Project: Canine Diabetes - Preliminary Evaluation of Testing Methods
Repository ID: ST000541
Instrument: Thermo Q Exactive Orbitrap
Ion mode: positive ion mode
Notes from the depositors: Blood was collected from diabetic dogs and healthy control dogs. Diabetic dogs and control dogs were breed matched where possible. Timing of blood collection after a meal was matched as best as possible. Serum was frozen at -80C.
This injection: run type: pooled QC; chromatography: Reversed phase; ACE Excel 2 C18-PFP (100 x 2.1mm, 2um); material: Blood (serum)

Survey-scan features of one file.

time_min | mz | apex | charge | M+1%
11.45 | 139.9876 | 4.6e5 | - | -
11.45 | 350.2065 | 4.6e5 | - | -
11.45 | 151.5441 | 3.7e5 | 2 | 19
11.45 | 192.5515 | 3.5e5 | - | -
11.45 | 191.5513 | 3.2e5 | - | -
11.45 | 402.0944 | 3.1e5 | 1 | 24
11.45 | 154.5386 | 2.4e5 | - | -
11.45 | 141.9830 | 1.8e5 | - | -
11.45 | 205.5596 | 1.7e5 | - | -
11.45 | 187.0433 | 1.7e5 | 2 | 15
11.45 | 193.5492 | 1.5e5 | - | -
11.45 | 120.0443 | 1.3e5 | - | -
11.45 | 665.2098 | 1.1e5 | - | -
11.45 | 102.0657 | 1.1e5 | - | -
11.45 | 175.0519 | 1.1e5 | - | -
11.45 | 163.5438 | 1.0e5 | - | -
11.45 | 183.5653 | 5.7e5 | 2 | 25
11.45 | 142.5388 | 3.6e5 | - | -
11.45 | 384.1219 | 2.9e5 | - | -
11.45 | 150.5248 | 2.7e5 | - | -
11.45 | 175.5763 | 2.5e5 | 2 | 38
11.45 | 164.0683 | 2.4e5 | 2 | 27
11.45 | 79.0178 | 2.0e5 | - | -
11.45 | 213.0779 | 1.8e5 | 2 | 21
11.45 | 194.0333 | 1.7e5 | 2 | 19
11.45 | 261.1587 | 1.7e5 | - | -
11.45 | 144.0200 | 1.5e5 | - | -
11.45 | 98.0963 | 1.3e5 | - | -
11.45 | 194.0517 | 1.2e5 | - | -
11.45 | 115.0535 | 1.1e5 | - | -
11.45 | 284.0698 | 1.1e5 | - | -
11.45 | 303.1337 | 1.0e5 | - | -
11.46 | 424.3257 | 2.7e5 | - | -
11.46 | 248.0782 | 1.2e5 | - | -
11.46 | 91.5044 | 4.3e5 | - | -
11.46 | 166.5300 | 1.0e5 | - | -
11.47 | 89.0081 | 2.1e5 | - | -
11.47 | 429.2810 | 1.3e5 | 1 | 23
11.47 | 83.5168 | 1.5e5 | - | -
11.48 | 106.0287 | 1.6e5 | - | -
11.49 | 89.0080 | 3.0e5 | - | -
11.49 | 91.5043 | 5.0e5 | - | -
11.50 | 102.0063 | 2.8e5 | - | -
11.50 | 73.5315 | 1.5e5 | - | -
11.50 | 99.0137 | 1.4e5 | - | -
11.50 | 82.0220 | 5.0e5 | - | -
11.51 | 245.1739 | 1.1e5 | - | -
11.51 | 91.5043 | 5.5e5 | - | -
11.51 | 70.0124 | 5.5e5 | - | -
11.51 | 88.0756 | 2.6e5 | - | -
11.52 | 82.0220 | 4.8e5 | - | -
11.53 | 151.0750 | 3.4e5 | 1 | 11
11.53 | 91.0083 | 1.0e5 | - | -
11.53 | 102.1415 | 1.2e5 | - | -
11.53 | 77.9985 | 1.0e5 | - | -
11.54 | 73.5316 | 1.4e5 | - | -
11.54 | 70.0124 | 5.9e5 | - | -
11.54 | 89.0080 | 3.1e5 | - | -
11.54 | 131.5522 | 1.1e5 | - | -
11.55 | 197.1530 | 1.3e5 | - | -
11.55 | 169.1582 | 3.1e5 | 1 | 14
11.55 | 91.0083 | 1.1e5 | - | -
11.55 | 91.5044 | 5.8e5 | - | -
11.56 | 262.1767 | 1.1e5 | - | -
11.56 | 83.5167 | 1.9e5 | - | -
11.57 | 79.0177 | 1.3e5 | - | -
11.57 | 186.0183 | 1.2e5 | - | -
11.57 | 171.0052 | 1.1e5 | - | -
11.58 | 102.0052 | 2.2e5 | - | -
11.59 | 73.5316 | 1.5e5 | - | -
11.59 | 90.5042 | 1.4e5 | - | -
11.59 | 82.0220 | 4.9e5 | - | -
11.60 | 83.5168 | 1.8e5 | - | -
11.60 | 95.0437 | 2.6e5 | - | -
11.61 | 137.1321 | 1.3e5 | - | -
11.61 | 82.0221 | 5.2e5 | - | -
11.62 | 91.5044 | 5.6e5 | - | -
11.62 | 88.0756 | 2.5e5 | - | -
11.62 | 89.0081 | 2.8e5 | - | -
11.62 | 102.0642 | 1.1e5 | - | -
11.62 | 79.0178 | 1.4e5 | - | -
11.63 | 169.1218 | 1.9e5 | 1 | 8
11.63 | 214.6001 | 1.4e5 | 2 | 30
11.64 | 91.5044 | 5.5e5 | - | -
11.64 | 348.2734 | 2.0e5 | 1 | 24
11.64 | 213.5999 | 1.3e5 | - | -
11.64 | 89.0081 | 3.0e5 | - | -
11.64 | 82.5370 | 2.2e5 | - | -
11.65 | 226.1269 | 3.2e5 | - | -
11.65 | 79.0177 | 1.4e5 | - | -
11.66 | 313.2363 | 7.4e5 | 1 | 20
11.66 | 354.2324 | 2.4e5 | - | -
11.66 | 83.5168 | 1.8e5 | - | -
11.66 | 185.1159 | 1.3e5 | - | -
11.66 | 225.1479 | 1.8e5 | 1 | 16
11.67 | 95.0438 | 2.6e5 | - | -
11.67 | 73.5316 | 1.6e5 | - | -
11.68 | 82.0221 | 4.6e5 | - | -
11.68 | 102.0062 | 2.7e5 | - | -
11.68 | 110.9890 | 1.1e5 | - | -
